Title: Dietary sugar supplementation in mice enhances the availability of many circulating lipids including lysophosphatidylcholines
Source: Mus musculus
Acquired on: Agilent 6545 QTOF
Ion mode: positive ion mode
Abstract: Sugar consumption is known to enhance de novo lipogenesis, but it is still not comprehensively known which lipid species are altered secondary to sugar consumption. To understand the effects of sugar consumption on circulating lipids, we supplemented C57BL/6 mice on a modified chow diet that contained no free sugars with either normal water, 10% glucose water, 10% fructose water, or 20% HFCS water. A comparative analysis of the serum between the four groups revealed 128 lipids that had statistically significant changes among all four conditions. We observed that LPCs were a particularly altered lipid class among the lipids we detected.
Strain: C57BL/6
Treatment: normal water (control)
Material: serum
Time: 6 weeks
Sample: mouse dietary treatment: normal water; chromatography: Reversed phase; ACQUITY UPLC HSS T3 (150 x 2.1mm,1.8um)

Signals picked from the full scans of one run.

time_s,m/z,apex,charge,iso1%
1345,895.7,7.4e2,1,67
1345,871.7,4.2e2,-,-
1345,515.4,4.4e2,-,-
1346,283.3,7.4e2,-,-
1346,937.8,3.0e2,-,-
1347,980.8,1.3e3,-,-
1347,985.7,4.0e2,-,-
1347,1034.8,3.4e2,-,-
1348,1082.7,6.2e2,1,78
1348,1065.7,5.1e2,-,-
1348,1057.7,3.8e2,-,-
1348,980.8,1.8e3,1,73
1348,1048.8,5.4e2,1,78
1348,1055.7,6.1e2,-,-
1349,663.6,5.4e2,-,-
1349,954.8,3.8e2,-,-
1349,766.7,3.8e2,-,-
1350,623.5,4.5e2,-,-
1350,980.3,1.6e3,-,-
1351,981.3,1.6e3,1,93
1351,1007.3,1.0e3,1,87
1351,775.7,9.2e2,-,-
1351,971.8,1.2e3,1,32
1351,1015.7,1.0e3,-,-
1351,788.7,7.5e2,-,-
1351,966.7,6.6e2,-,-
1351,735.6,5.3e2,-,-
1351,687.6,5.0e2,-,-
1351,277.2,4.6e2,-,-
1351,367.3,3.9e2,-,-
1351,1088.9,3.1e2,-,-
1352,663.6,1.0e3,1,58
1352,998.8,8.7e2,1,69
1352,295.2,6.7e2,-,-
1352,983.8,3.8e2,-,-
1352,284.3,2.8e2,-,-
1352,1018.8,1.6e3,-,-
1352,1006.7,6.3e2,1,62
1352,685.6,3.8e2,-,-
1353,369.4,8.8e2,1,41
